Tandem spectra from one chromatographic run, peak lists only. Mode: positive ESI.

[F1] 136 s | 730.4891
# very strong (60-100%)
74.097; 183.162
# medium (5-25%)
185.159; 147.186
# weak (0-5%)
292.228

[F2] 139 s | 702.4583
# very strong (60-100%)
74.097; 183.163
# medium (5-25%)
185.159; 147.186
# weak (0-5%)
292.227; 615.399; 118.143

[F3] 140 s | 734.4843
# very strong (60-100%)
74.097
# strong (25-60%)
183.162; 185.159
# medium (5-25%)
147.186
# weak (0-5%)
184.166; 294.224; 218.894

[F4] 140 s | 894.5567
# very strong (60-100%)
183.162; 74.097
# strong (25-60%)
185.159
# medium (5-25%)
403.292; 147.186; 401.295; 292.228; 294.226
# weak (0-5%)
405.287; 184.165

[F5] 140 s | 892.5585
# very strong (60-100%)
183.162; 74.097
# strong (25-60%)
401.294
# medium (5-25%)
147.186; 403.292; 185.159; 292.229
# weak (0-5%)
294.226

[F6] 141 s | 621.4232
# very strong (60-100%)
74.097
# strong (25-60%)
183.162
# medium (5-25%)
185.159; 147.186

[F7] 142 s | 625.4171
# very strong (60-100%)
74.097
# strong (25-60%)
185.159
# medium (5-25%)
183.162; 147.186

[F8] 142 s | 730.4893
# very strong (60-100%)
74.097; 183.162
# medium (5-25%)
185.159; 147.186
# weak (0-5%)
292.228

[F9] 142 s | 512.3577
# very strong (60-100%)
74.097
# medium (5-25%)
183.162; 185.160; 147.186

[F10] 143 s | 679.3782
# very strong (60-100%)
132.055; 74.097
# medium (5-25%)
134.052; 183.162; 205.144; 241.120; 96.079; 352.182; 350.185; 243.118

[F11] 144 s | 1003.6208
# very strong (60-100%)
183.162; 74.097
# strong (25-60%)
401.294; 403.292; 185.160
# medium (5-25%)
147.185; 821.753; 292.227
# weak (0-5%)
232.138; 347.831

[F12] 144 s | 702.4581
# very strong (60-100%)
74.097; 183.163
# medium (5-25%)
185.159; 147.186
# weak (0-5%)
292.227; 335.026

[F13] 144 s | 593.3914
# very strong (60-100%)
74.097
# strong (25-60%)
183.163
# medium (5-25%)
185.159; 147.185; 185.056; 442.902; 68.077

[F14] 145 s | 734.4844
# very strong (60-100%)
74.097
# strong (25-60%)
183.162; 185.159
# medium (5-25%)
147.186
# weak (0-5%)
294.225; 75.100

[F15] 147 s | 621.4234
# very strong (60-100%)
74.097
# strong (25-60%)
183.162
# medium (5-25%)
185.159; 147.186

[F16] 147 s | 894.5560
# very strong (60-100%)
183.162; 74.097
# strong (25-60%)
185.159
# medium (5-25%)
403.291; 401.294; 147.186; 292.227; 294.225
# weak (0-5%)
405.287

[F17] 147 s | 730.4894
# very strong (60-100%)
74.097; 183.162
# medium (5-25%)
185.159; 147.186
# weak (0-5%)
292.228; 294.225

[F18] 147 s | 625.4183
# very strong (60-100%)
74.097
# strong (25-60%)
185.159
# medium (5-25%)
183.163; 147.186

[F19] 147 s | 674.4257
# very strong (60-100%)
74.097; 183.162
# medium (5-25%)
185.160; 147.186; 292.230; 221.971

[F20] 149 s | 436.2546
# very strong (60-100%)
74.097
# strong (25-60%)
257.092
# medium (5-25%)
221.029; 243.114; 57.070; 165.066; 221.051; 282.711; 76.104; 210.148

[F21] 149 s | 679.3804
# very strong (60-100%)
132.055
# strong (25-60%)
74.097
# medium (5-25%)
183.162; 134.053; 241.121; 205.144; 350.186; 96.079; 243.117; 185.160

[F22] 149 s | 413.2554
# very strong (60-100%)
74.097
# medium (5-25%)
303.314; 195.114; 70.066; 53.021

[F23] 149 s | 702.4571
# very strong (60-100%)
74.097; 183.162
# medium (5-25%)
185.159; 220.876; 147.185; 220.899; 292.227
# weak (0-5%)
83.983; 99.119; 378.987

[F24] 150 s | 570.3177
# very strong (60-100%)
132.055; 74.097
# medium (5-25%)
134.053; 183.163; 96.079; 205.144
# weak (0-5%)
116.065; 54.960

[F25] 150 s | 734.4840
# very strong (60-100%)
74.097
# strong (25-60%)
183.162; 185.159
# medium (5-25%)
147.186
# weak (0-5%)
294.226; 184.166; 75.100

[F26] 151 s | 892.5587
# very strong (60-100%)
183.162; 74.097
# strong (25-60%)
401.293
# medium (5-25%)
147.186; 185.160; 403.291; 292.229

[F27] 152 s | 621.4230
# very strong (60-100%)
74.097
# strong (25-60%)
183.162
# medium (5-25%)
185.159; 147.186

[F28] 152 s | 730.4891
# very strong (60-100%)
74.097; 183.162
# medium (5-25%)
185.159; 147.186
# weak (0-5%)
292.229

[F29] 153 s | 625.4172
# very strong (60-100%)
74.097
# strong (25-60%)
185.159; 183.162
# medium (5-25%)
147.186
# weak (0-5%)
75.100

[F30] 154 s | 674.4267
# very strong (60-100%)
74.097; 183.162
# medium (5-25%)
185.160; 147.185; 292.228
# weak (0-5%)
606.379; 57.071; 111.851; 240.137

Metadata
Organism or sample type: Bacillus subtilis
Treatment: untreated control
Data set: ChemProp2-Xenobiotic Metabolism
